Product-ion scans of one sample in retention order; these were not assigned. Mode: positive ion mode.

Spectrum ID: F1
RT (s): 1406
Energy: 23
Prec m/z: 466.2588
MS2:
* picco 240.0976: 89
* picco 112.0051: 87
* picco 99.0780: 100
* picco 81.9156: 97

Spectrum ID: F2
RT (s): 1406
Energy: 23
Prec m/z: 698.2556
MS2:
* picco 371.3068: 36
* picco 369.2320: 33
* picco 369.1215: 88
* picco 299.7944: 31
* picco 295.1026: 100
* picco 250.0343: 35
* picco 239.0950: 65
* picco 221.0843: 85
* picco 216.8496: 32
* picco 207.0428: 34

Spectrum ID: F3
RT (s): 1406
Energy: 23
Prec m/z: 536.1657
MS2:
* picco 503.1085: 60
* picco 415.0355: 57
* picco 299.0615: 100
* picco 281.0504: 50
* picco 261.2835: 35
* picco 112.0477: 33
* picco 97.8722: 35

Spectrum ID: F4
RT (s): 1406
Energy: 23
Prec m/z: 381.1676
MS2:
* picco 381.1673: 100
* picco 353.6739: 5
* picco 263.3195: 5
* picco 256.9329: 5
* picco 255.1243: 5
* picco 202.0658: 9
* picco 169.1378: 5
* picco 159.9419: 5
* picco 114.9179: 5
* picco 54.0635: 5
* picco 52.0381: 5

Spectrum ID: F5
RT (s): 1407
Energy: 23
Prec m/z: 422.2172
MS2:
* picco 412.0023: 93
* picco 227.6135: 83
* picco 125.8318: 100
* picco 100.4206: 81
* picco 100.0991: 85

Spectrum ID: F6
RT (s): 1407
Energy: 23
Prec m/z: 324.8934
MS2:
* picco 256.9070: 86
* picco 230.9882: 100
* picco 130.9021: 79
* picco 60.0805: 67
* picco 50.9822: 78

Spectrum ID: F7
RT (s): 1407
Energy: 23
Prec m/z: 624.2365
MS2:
* picco 369.1242: 75
* picco 295.1039: 100
* picco 290.1406: 51
* picco 239.0950: 84
* picco 221.0835: 65

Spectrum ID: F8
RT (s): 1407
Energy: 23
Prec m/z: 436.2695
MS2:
* picco 274.0872: 84
* picco 248.5577: 100
* picco 209.3652: 82
* picco 165.5977: 81
* picco 134.6189: 88
* picco 117.5076: 76
* picco 91.5423: 84
* picco 70.0765: 90

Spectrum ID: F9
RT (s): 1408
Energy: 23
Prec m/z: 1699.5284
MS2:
* picco 1399.8739: 61
* picco 961.4514: 63
* picco 763.8081: 65
* picco 743.2849: 59
* picco 469.2372: 55
* picco 294.6966: 52
* picco 228.3658: 56
* picco 224.3733: 56
* picco 209.3306: 51
* picco 202.0887: 100
* picco 183.3864: 56
* picco 175.8860: 57
* picco 166.0449: 66
* picco 159.6210: 68

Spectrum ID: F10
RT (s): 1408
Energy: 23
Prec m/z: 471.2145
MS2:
* picco 471.2142: 100
* picco 419.7150: 29
* picco 368.4532: 26
* picco 297.7147: 27
* picco 240.2199: 27
* picco 165.8598: 21
* picco 159.9506: 22
* picco 132.9794: 28

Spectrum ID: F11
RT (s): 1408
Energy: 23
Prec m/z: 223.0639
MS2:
* picco 223.0637: 100
* picco 78.0345: 15
* picco 63.9038: 12
* picco 57.0577: 12

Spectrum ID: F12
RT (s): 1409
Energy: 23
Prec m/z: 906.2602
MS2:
* picco 767.4366: 53
* picco 575.9832: 61
* picco 429.0883: 54
* picco 320.9459: 54
* picco 242.8494: 58
* picco 202.0889: 100

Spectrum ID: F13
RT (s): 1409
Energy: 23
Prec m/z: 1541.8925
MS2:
* picco 633.5807: 88
* picco 458.0524: 95
* picco 380.9864: 93
* picco 349.9748: 88
* picco 349.9382: 92
* picco 314.7520: 100
* picco 211.0027: 89

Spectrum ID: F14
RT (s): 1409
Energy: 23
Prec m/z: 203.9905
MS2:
* picco 203.9908: 100
* picco 80.0205: 12
* picco 69.9940: 11

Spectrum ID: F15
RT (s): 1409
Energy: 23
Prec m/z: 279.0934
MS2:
* picco 279.0936: 100
* picco 274.6865: 20
* picco 181.3130: 22
* picco 168.2764: 18
* picco 164.2200: 21
* picco 157.2125: 25
* picco 136.5149: 23
* picco 103.1727: 21
* picco 98.7955: 21
* picco 76.5964: 17
* picco 74.1946: 18
* picco 68.0368: 18
* picco 65.7493: 22
* picco 54.2353: 19

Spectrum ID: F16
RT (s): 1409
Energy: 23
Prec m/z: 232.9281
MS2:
* picco 232.9286: 71
* picco 214.9174: 100
* picco 184.8319: 66
* picco 106.0540: 53
* picco 69.9733: 48

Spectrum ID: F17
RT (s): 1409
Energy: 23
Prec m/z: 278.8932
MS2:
* picco 208.8966: 80
* picco 120.8813: 88
* picco 80.9478: 100

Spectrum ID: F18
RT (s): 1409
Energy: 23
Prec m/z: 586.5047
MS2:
* picco 470.3120: 86
* picco 219.6795: 77
* picco 134.2406: 78
* picco 123.6875: 83
* picco 106.6671: 100
* picco 63.0918: 81

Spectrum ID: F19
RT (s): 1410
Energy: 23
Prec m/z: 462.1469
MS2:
* picco 376.9374: 71
* picco 346.2902: 65
* picco 202.0662: 100
* picco 190.1893: 68
* picco 107.1450: 65

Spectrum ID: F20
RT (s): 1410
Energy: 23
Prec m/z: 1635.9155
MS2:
* picco 314.3387: 93
* picco 251.7338: 100
* picco 221.7111: 96
* picco 158.2709: 87

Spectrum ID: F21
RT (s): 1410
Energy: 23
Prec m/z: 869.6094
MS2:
* picco 869.6064: 28
* picco 708.5406: 100
* picco 541.6439: 17
* picco 159.9359: 15
* picco 157.9126: 16
* picco 127.8422: 18
* picco 107.9669: 19
* picco 105.9754: 17
* picco 93.0788: 15

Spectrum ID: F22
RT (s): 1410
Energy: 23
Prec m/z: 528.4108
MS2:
* picco 301.1992: 98
* picco 155.0292: 100
* picco 95.8978: 89
* picco 67.0804: 84

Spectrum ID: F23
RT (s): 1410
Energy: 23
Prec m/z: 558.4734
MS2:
* picco 451.5335: 81
* picco 431.4997: 81
* picco 408.0439: 92
* picco 119.8754: 100
* picco 93.9865: 95

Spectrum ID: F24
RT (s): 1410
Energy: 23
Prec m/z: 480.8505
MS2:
* picco 359.6798: 96
* picco 191.1254: 93
* picco 139.1107: 89
* picco 92.1121: 100

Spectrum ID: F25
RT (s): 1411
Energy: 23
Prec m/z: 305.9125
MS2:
* picco 240.7352: 98
* picco 159.0315: 89
* picco 59.0006: 100
* picco 55.9245: 84

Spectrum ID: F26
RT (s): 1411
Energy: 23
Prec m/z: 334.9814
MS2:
* picco 205.0233: 100
* picco 139.5858: 53
* picco 117.5857: 63
* picco 110.8358: 57
* picco 92.5420: 53
* picco 86.2476: 53
* picco 63.3335: 54
* picco 60.7381: 55
* picco 58.2409: 52

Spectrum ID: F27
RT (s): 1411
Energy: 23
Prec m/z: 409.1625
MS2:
* picco 409.1616: 100
* picco 326.6050: 28
* picco 114.7616: 29
* picco 113.4922: 26
* picco 109.5271: 29
* picco 88.6016: 30
* picco 54.6804: 32
* picco 51.1934: 27

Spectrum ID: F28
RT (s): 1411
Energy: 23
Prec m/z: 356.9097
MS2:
* picco 315.8953: 51
* picco 202.0657: 100
* picco 91.0573: 59
* picco 73.0466: 57

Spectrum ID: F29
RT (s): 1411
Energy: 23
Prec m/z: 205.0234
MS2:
* picco 205.0231: 100
* picco 104.1354: 15
* picco 84.9596: 16
* picco 81.9553: 13
* picco 71.9581: 14
* picco 66.0440: 13
* picco 64.0127: 14
* picco 48.0530: 14

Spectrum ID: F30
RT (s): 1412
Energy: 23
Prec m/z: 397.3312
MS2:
* picco 397.3317: 100
* picco 355.9535: 27
* picco 346.9761: 29
* picco 337.3608: 30
* picco 296.2521: 28
* picco 220.8433: 29
* picco 204.0088: 32
* picco 71.9710: 26

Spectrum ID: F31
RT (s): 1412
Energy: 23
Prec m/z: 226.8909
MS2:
* picco 226.8906: 100
* picco 170.5174: 46
* picco 151.1633: 43
* picco 117.3866: 55
* picco 81.5478: 58
* picco 73.4648: 45
* picco 72.8202: 47
* picco 70.0008: 52

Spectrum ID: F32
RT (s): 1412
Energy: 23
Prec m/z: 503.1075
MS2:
* picco 415.0364: 59
* picco 359.0296: 32
* picco 299.0616: 100
* picco 295.8728: 31
* picco 281.0508: 39
* picco 213.8159: 29
* picco 167.0556: 49
* picco 113.0645: 30

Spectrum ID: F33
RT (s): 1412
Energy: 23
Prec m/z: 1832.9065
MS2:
* picco 1336.5497: 90
* picco 1078.5878: 93
* picco 860.0533: 100
* picco 752.9050: 82
* picco 528.1060: 80
* picco 430.0969: 75
* picco 213.1106: 77
* picco 204.9670: 76
* picco 197.9344: 80
* picco 191.3254: 89
* picco 186.2607: 80
* picco 170.7726: 80
* picco 165.4952: 72
* picco 163.6662: 72

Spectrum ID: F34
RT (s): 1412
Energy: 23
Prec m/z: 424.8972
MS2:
* picco 358.1779: 50
* picco 356.8493: 100
* picco 298.9727: 61
* picco 286.1032: 52
* picco 285.8299: 52
* picco 114.0463: 61
* picco 73.8753: 52
* picco 64.9566: 56
* picco 60.0539: 58

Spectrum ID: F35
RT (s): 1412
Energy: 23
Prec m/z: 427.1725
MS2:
* picco 427.1739: 100
* picco 342.0313: 16
* picco 328.1196: 16
* picco 261.1214: 17
* picco 196.0862: 16
* picco 60.0517: 19

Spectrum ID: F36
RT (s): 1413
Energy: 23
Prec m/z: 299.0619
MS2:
* picco 143.9134: 91
* picco 81.9152: 100
* picco 65.0314: 99

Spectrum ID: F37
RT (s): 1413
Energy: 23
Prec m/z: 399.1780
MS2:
* picco 399.1780: 100
* picco 391.9219: 3
* picco 202.0601: 3
* picco 188.1614: 3
* picco 153.9433: 2
* picco 135.0497: 2
* picco 126.8701: 2

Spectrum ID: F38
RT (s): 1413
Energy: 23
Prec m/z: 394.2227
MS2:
* picco 232.0159: 82
* picco 102.9899: 82
* picco 97.0309: 100

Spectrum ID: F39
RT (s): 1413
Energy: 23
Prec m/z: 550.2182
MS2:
* picco 341.5526: 83
* picco 234.0364: 85
* picco 223.0317: 100
* picco 200.6801: 91
* picco 132.8750: 89
* picco 118.2296: 93
* picco 102.2590: 97

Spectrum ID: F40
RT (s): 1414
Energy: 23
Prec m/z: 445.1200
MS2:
* picco 443.2896: 26
* picco 418.6719: 32
* picco 406.9175: 25
* picco 404.0201: 28
* picco 359.0285: 100
* picco 150.8581: 27
* picco 117.1297: 26
* picco 56.9897: 30

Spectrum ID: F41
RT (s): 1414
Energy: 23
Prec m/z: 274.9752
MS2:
* picco 232.9283: 100
* picco 82.9349: 60
* picco 60.9335: 62

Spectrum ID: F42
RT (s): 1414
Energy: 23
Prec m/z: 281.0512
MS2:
* picco 281.0504: 100
* picco 277.2061: 65
* picco 163.8395: 67
* picco 153.0314: 58
* picco 148.9558: 64
* picco 130.1156: 56
* picco 125.9137: 54
* picco 121.0479: 69
* picco 100.0889: 64
* picco 52.0155: 66

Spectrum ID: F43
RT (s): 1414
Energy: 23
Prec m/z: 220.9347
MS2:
* picco 202.0890: 27
* picco 90.9767: 100
* picco 87.5740: 13
* picco 83.8295: 13
* picco 55.5684: 13

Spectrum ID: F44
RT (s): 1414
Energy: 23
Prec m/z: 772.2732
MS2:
* picco 617.1436: 58
* picco 491.4448: 54
* picco 454.7527: 63
* picco 202.0887: 100
* picco 80.9478: 64

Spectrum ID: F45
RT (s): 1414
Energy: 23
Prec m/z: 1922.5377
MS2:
* picco 1401.9885: 66
* picco 1074.1912: 77
* picco 928.5599: 84
* picco 909.7043: 79
* picco 823.5975: 66
* picco 563.9021: 71
* picco 321.4709: 66
* picco 282.1526: 74
* picco 267.8525: 69
* picco 202.0657: 100

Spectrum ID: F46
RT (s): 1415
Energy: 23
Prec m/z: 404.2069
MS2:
* picco 342.2180: 100
* picco 289.7538: 91
* picco 196.1371: 84
* picco 130.8396: 83
* picco 87.8668: 94
* picco 61.8863: 89

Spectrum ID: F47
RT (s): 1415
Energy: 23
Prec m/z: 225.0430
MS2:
* picco 225.0430: 100
* picco 203.8286: 43
* picco 62.0832: 41

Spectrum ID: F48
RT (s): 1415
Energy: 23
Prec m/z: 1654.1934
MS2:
* picco 1546.6594: 97
* picco 1237.7261: 89
* picco 987.0934: 100
* picco 736.0180: 86
* picco 508.5513: 92
* picco 432.2928: 100
* picco 289.5296: 98
* picco 270.1512: 92
* picco 174.1478: 91

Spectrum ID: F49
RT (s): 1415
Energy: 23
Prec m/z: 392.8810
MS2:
* picco 353.4152: 96
* picco 325.9073: 97
* picco 114.9061: 88
* picco 112.0899: 81
* picco 109.9665: 100
* picco 73.0220: 98
* picco 50.9505: 86

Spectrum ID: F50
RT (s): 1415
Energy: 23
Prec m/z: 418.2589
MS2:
* picco 350.8918: 100
* picco 282.9044: 44
* picco 198.1331: 34
* picco 182.1781: 40
* picco 151.0985: 41
* picco 89.9049: 37
* picco 89.1079: 32
* picco 88.9781: 49
* picco 62.8944: 34
* picco 54.9021: 42

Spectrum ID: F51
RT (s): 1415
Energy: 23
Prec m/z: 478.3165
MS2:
* picco 376.1566: 95
* picco 367.2206: 85
* picco 352.2224: 79
* picco 267.2624: 79
* picco 224.1672: 85
* picco 144.9302: 100
* picco 114.9364: 92
* picco 63.9328: 90
* picco 60.0868: 99
* picco 52.0102: 86
* picco 51.0429: 78

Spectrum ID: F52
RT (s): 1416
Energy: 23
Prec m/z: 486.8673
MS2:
* picco 237.5907: 84
* picco 194.7436: 100
* picco 142.1621: 93
* picco 84.2377: 88
* picco 68.2062: 83
* picco 56.2687: 84

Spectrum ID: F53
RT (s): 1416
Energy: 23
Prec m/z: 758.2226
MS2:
* picco 624.6649: 5
* picco 503.1075: 48
* picco 429.0890: 66
* picco 415.0369: 24
* picco 369.1220: 7
* picco 359.0278: 30
* picco 355.0697: 30
* picco 341.0185: 10
* picco 338.7236: 5
* picco 299.0616: 100
* picco 281.0508: 25
* picco 239.0950: 11
* picco 225.0433: 10
* picco 221.0848: 14
* picco 202.0656: 7
* picco 167.0557: 9
* picco 149.0453: 6
* picco 104.8849: 5

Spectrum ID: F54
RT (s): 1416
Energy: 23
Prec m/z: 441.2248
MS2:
* picco 441.2250: 100
* picco 421.1835: 5
* picco 404.0253: 6
* picco 267.2675: 5
* picco 50.0790: 6

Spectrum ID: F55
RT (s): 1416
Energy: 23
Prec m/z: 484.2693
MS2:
* picco 481.2643: 98
* picco 399.8031: 100
* picco 144.0554: 93

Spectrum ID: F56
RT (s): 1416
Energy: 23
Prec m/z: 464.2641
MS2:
* picco 350.0654: 90
* picco 225.1339: 97
* picco 184.1393: 100
* picco 144.0940: 95

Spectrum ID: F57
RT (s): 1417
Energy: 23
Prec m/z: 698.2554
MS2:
* picco 670.1082: 44
* picco 369.1211: 75
* picco 299.2346: 36
* picco 295.1027: 100
* picco 239.0946: 69
* picco 221.0845: 62
* picco 73.9014: 36

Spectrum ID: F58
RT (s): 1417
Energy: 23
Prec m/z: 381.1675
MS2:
* picco 381.1674: 100
* picco 329.9900: 6
* picco 302.7911: 8
* picco 263.0629: 6
* picco 204.8793: 7
* picco 196.9547: 7
* picco 174.1974: 8
* picco 74.0219: 7

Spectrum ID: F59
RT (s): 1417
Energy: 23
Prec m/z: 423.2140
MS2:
* picco 423.2141: 100
* picco 362.0804: 8
* picco 202.8053: 8
* picco 202.0890: 17
* picco 114.0765: 8
* picco 103.8877: 10
* picco 70.0798: 9
* picco 68.0091: 9
* picco 54.9582: 8
* picco 52.0697: 8

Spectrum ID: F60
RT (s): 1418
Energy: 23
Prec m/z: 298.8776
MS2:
* picco 259.9278: 90
* picco 224.8939: 100
* picco 191.0945: 98
* picco 164.8428: 93
* picco 91.0482: 98

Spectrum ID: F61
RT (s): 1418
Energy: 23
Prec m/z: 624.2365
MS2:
* picco 344.0252: 77
* picco 295.1038: 99
* picco 239.0941: 89
* picco 221.0842: 100

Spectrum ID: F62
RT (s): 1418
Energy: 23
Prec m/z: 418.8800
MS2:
* picco 403.2135: 57
* picco 362.8958: 53
* picco 350.8924: 67
* picco 282.9048: 100
* picco 129.0546: 56
* picco 94.0060: 48
* picco 92.9146: 51
* picco 78.9998: 54
* picco 71.0619: 55

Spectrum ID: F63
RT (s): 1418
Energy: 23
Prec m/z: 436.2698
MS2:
* picco 202.0657: 100
* picco 65.9690: 58
* picco 59.7151: 70
* picco 58.5823: 60
* picco 57.6467: 54
* picco 54.4655: 51

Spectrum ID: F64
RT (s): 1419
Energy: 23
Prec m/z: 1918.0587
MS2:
* picco 1275.1194: 70
* picco 1181.0383: 57
* picco 803.9980: 53
* picco 411.0546: 49
* picco 349.3977: 52
* picco 320.6626: 56
* picco 314.0949: 47
* picco 293.7072: 59
* picco 287.8223: 47
* picco 202.5223: 59
* picco 202.0889: 100
* picco 180.6104: 47
* picco 175.2885: 56

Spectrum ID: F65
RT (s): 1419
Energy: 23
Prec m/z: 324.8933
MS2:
* picco 260.9312: 92
* picco 255.7881: 97
* picco 253.9915: 100
* picco 252.1347: 93
* picco 129.0343: 90
* picco 76.9578: 91
* picco 55.9115: 96

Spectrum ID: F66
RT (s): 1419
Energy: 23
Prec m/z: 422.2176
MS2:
* picco 160.7858: 100
* picco 158.5101: 94
* picco 140.2915: 89
* picco 134.8701: 88
* picco 124.2652: 88
* picco 118.1515: 89
* picco 99.6737: 93
* picco 97.0688: 85
* picco 90.2574: 97
* picco 71.6896: 84
* picco 67.3472: 100
* picco 64.1828: 85
* picco 59.7539: 99
* picco 59.5619: 81
* picco 56.1698: 98
* picco 56.1542: 90
* picco 56.1348: 90

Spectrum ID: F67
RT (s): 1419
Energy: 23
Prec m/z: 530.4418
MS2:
* picco 469.1767: 100
* picco 327.8264: 77
* picco 189.9704: 90
* picco 184.2389: 74

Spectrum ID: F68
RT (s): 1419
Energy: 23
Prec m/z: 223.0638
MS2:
* picco 223.0636: 100
* picco 191.2075: 15
* picco 188.8656: 17
* picco 187.8956: 15

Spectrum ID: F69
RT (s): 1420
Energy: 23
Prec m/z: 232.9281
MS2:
* picco 232.9286: 99
* picco 129.0685: 100

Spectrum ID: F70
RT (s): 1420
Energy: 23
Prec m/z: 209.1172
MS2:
* picco 209.1171: 100
* picco 135.0803: 79

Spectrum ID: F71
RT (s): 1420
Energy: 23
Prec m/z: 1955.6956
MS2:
* picco 1355.0463: 85
* picco 994.1541: 86
* picco 929.5005: 97
* picco 847.5906: 83
* picco 739.8717: 100
* picco 675.8837: 94
* picco 319.0214: 94
* picco 280.6024: 95
* picco 162.7747: 81
* picco 155.5369: 92

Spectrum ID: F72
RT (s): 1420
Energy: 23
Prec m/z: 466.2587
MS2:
* picco 198.1687: 100
* picco 167.7927: 87
* picco 157.1603: 72
* picco 96.0558: 81
* picco 93.9835: 89
* picco 71.9579: 91
* picco 62.0079: 87

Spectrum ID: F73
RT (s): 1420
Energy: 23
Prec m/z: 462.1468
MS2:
* picco 303.9194: 99
* picco 303.7678: 100
* picco 288.1717: 91
* picco 60.9512: 100

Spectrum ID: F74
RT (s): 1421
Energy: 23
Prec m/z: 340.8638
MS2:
* picco 162.7802: 100
* picco 110.0241: 91
* picco 61.5730: 89
* picco 50.0049: 100

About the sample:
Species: Homo sapiens
Acquired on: Thermo Orbitrap Exploris 240
Sample: time: 72 hours post infection; treatment: HCMV infection (TB40/E-GFP); material: cultured fibroblast cells; strain: HFF-hTERT fibroblasts
Title: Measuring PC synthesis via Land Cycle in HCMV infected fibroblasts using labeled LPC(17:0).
